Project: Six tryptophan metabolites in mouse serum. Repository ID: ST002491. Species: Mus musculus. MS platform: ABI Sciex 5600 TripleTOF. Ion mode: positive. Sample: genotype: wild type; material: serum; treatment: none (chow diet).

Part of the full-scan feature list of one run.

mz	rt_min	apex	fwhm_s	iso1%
606.314	12.74	4.5e3	10	-
524.274	12.74	3.4e3	10	22
311.183	12.74	2.4e3	16	-
560.332	12.78	1.5e4	10	32
357.277	12.78	2.7e3	8	-
241.179	12.78	1.8e3	8	-
583.317	12.78	1.8e3	21	-
453.245	12.91	5.6e4	13	23
339.213	12.91	5.7e3	16	20
299.220	12.91	3.1e3	8	-
391.282	12.91	2.1e3	21	-
586.350	12.91	1.6e3	8	-
562.347	12.95	2.8e3	10	-
422.761	13.04	1.4e3	39	-
415.210	13.08	1.1e5	10	24
437.192	13.08	6.9e4	10	26
460.267	13.08	2.6e4	10	-
462.274	13.08	1.4e3	10	-
167.070	13.12	1.7e3	8	-
828.546	13.25	1.8e4	60	50
492.306	13.25	3.5e3	18	-
790.564	13.25	1.7e3	34	-
818.582	13.25	1.7e3	28	79
293.206	13.25	1.7e3	13	-
441.335	13.30	9.3e3	8	-
353.229	13.30	3.6e3	18	-
423.325	13.30	2.7e3	10	-
337.235	13.34	4.5e3	10	-
791.575	13.34	1.5e3	16	-
730.535	13.34	1.5e3	47	-
560.330	13.34	1.3e3	10	-
786.528	13.34	1.3e3	13	94
380.255	13.38	4.8e4	8	23
744.584	13.38	1.4e3	44	-
357.278	13.43	3.8e4	8	29
813.680	13.43	8.8e3	73	-
795.600	13.43	2.2e3	36	-
528.300	13.43	1.8e3	13	39
812.025	13.43	1.5e3	34	-
787.527	13.43	1.4e3	34	-
468.307	13.47	7.7e4	16	-
400.341	13.47	2.6e4	8	-
500.274	13.47	2.5e4	10	29
792.579	13.47	3.8e3	28	-
768.581	13.47	1.9e3	31	67
431.747	13.47	1.9e3	57	81
835.586	13.47	1.6e3	28	70
780.087	13.47	1.6e3	26	-
804.005	13.47	1.5e3	41	-
797.519	13.47	1.5e3	28	-
612.897	13.47	1.4e3	16	-
885.571	13.47	1.3e3	10	-
542.322	13.51	2.7e5	8	31
564.304	13.51	2.5e4	8	-
566.320	13.51	5.9e3	10	-
793.569	13.51	2.7e3	28	-
753.490	13.51	2.1e3	13	-
890.752	13.51	1.8e3	21	-
479.330	13.51	1.7e3	39	-
820.591	13.51	1.6e3	23	-
801.532	13.51	1.5e3	16	-
547.355	13.51	1.4e3	18	-
518.322	13.56	5.5e4	10	28
540.304	13.56	5.2e3	16	-
496.337	13.56	3.3e3	26	-
709.469	13.56	2.4e3	10	-
764.527	13.56	2.0e3	23	-
811.028	13.56	1.9e3	44	-
549.340	13.56	1.8e3	13	-
568.875	13.56	1.5e3	16	-
765.514	13.56	1.5e3	13	-
866.578	13.56	1.3e3	18	-
759.569	13.60	7.2e5	10	-
806.566	13.60	2.1e5	49	69
780.547	13.60	2.9e4	57	53
804.548	13.60	5.7e3	85	-
796.580	13.60	4.2e3	73	45
502.838	13.60	3.3e3	8	33
538.423	13.60	2.7e3	16	-
729.587	13.60	1.6e3	28	-
408.251	13.60	1.6e3	21	-
685.435	13.60	1.4e3	34	-
785.583	13.64	3.3e4	41	32
830.556	13.64	3.5e3	60	54
664.443	13.64	2.8e3	13	-
774.585	13.64	2.3e3	31	-
781.054	13.64	2.0e3	13	-
339.160	13.64	1.9e3	8	-
538.348	13.64	1.7e3	13	-
757.558	13.64	1.6e3	34	-
821.583	13.64	1.6e3	34	55
399.263	13.64	1.5e3	23	-
494.322	13.69	1.9e5	10	25
782.565	13.69	6.8e4	44	47
832.580	13.69	2.9e4	39	43
516.304	13.69	1.8e4	13	28
790.557	13.69	4.3e3	26	-
987.638	13.69	3.3e3	13	-
524.367	13.69	2.3e3	49	-
811.526	13.69	2.1e3	23	-
756.154	13.69	2.0e3	34	-
815.633	13.69	1.9e3	34	-
679.406	13.69	1.7e3	34	-
560.687	13.69	1.6e3	8	-
337.166	13.69	1.5e3	49	-
867.641	13.69	1.5e3	16	-
786.519	13.69	1.5e3	21	-
228.195	13.69	1.3e3	13	-
768.557	13.73	4.4e3	23	70
855.564	13.73	3.6e3	13	-
814.798	13.73	3.3e3	28	-
678.468	13.73	2.8e3	10	-
890.761	13.73	2.2e3	16	-
814.629	13.73	2.1e3	49	-
794.054	13.73	1.8e3	31	99
768.587	13.77	1.5e3	36	-
575.886	13.77	1.5e3	10	-
480.306	13.77	1.4e3	21	-
568.337	13.81	7.8e5	8	36
590.319	13.81	4.9e4	13	-
548.273	13.81	6.7e3	10	-
815.685	13.81	3.3e3	26	-
767.520	13.81	3.2e3	16	-
764.516	13.81	2.2e3	28	-
691.413	13.81	1.9e3	16	123
524.277	13.86	4.0e3	10	-
798.532	13.86	1.4e3	31	-
544.338	13.90	8.0e5	10	-
545.341	13.90	6.7e5	10	6
502.290	13.90	5.5e4	8	27
478.291	13.90	4.4e4	8	-
566.319	13.90	2.6e4	13	-
526.955	13.90	6.9e3	18	-
588.372	13.90	5.4e3	18	-
520.337	13.94	1.9e6	8	41
542.319	13.94	5.7e4	10	38
840.280	13.99	7.0e3	18	-
814.682	13.99	6.0e3	52	-
787.591	13.99	3.5e3	36	-
820.579	13.99	2.9e3	70	-
624.432	13.99	2.7e3	26	-
667.413	13.99	2.5e3	23	-
788.019	13.99	2.3e3	39	-
398.339	13.99	2.2e3	39	-
408.243	13.99	2.2e3	13	81
679.453	13.99	1.8e3	16	-
766.550	14.03	5.5e3	62	-
407.747	14.03	3.0e3	21	-
770.558	14.03	3.0e3	13	-
767.566	14.03	2.8e3	21	-
607.379	14.03	2.6e3	8	-
810.529	14.03	2.3e3	13	-
627.417	14.03	2.1e3	13	-
570.353	14.07	9.0e4	16	7
508.338	14.07	3.1e4	18	-
528.306	14.07	8.2e3	13	-
773.583	14.07	4.7e3	23	-
530.321	14.07	4.2e3	10	-
818.585	14.07	2.9e3	49	-
702.441	14.07	2.2e3	13	-
574.377	14.07	1.7e3	16	-
496.338	14.12	7.4e5	8	28
518.320	14.12	4.4e4	8	-
934.526	14.12	1.3e3	16	-
814.626	14.16	4.3e3	16	23
820.600	14.16	2.7e3	34	-
677.949	14.16	2.6e3	16	-
680.421	14.16	2.5e3	26	-
700.460	14.16	2.0e3	10	-
526.295	14.16	1.6e3	21	-
815.806	14.16	1.5e3	67	-
781.551	14.20	2.3e4	13	-
834.588	14.20	5.8e3	23	63
395.219	14.20	4.1e3	18	-
794.599	14.20	3.9e3	34	-
841.332	14.20	3.4e3	26	-
754.536	14.20	2.6e3	18	-
656.439	14.20	2.2e3	10	-
530.350	14.20	2.1e3	10	-
756.551	14.20	2.1e3	52	-
825.552	14.20	2.0e3	13	-
758.638	14.20	1.8e3	31	-
622.941	14.20	1.5e3	16	-
759.570	14.25	5.9e5	21	12
758.566	14.25	5.9e5	23	-
546.353	14.25	4.1e5	8	32
784.580	14.25	7.2e4	23	-
568.335	14.25	4.6e4	13	27
504.308	14.25	1.2e4	16	-
699.967	14.25	1.5e3	16	-
647.424	14.25	1.5e3	18	-
792.578	14.29	4.3e3	34	-
658.415	14.29	2.8e3	23	-
614.384	14.29	2.7e3	16	-
633.924	14.29	2.7e3	23	-
592.409	14.29	1.7e3	13	-
454.292	14.33	2.5e4	16	-
496.337	14.38	2.1e6	8	44
991.667	14.38	1.2e6	8	-
518.320	14.38	5.3e4	10	25
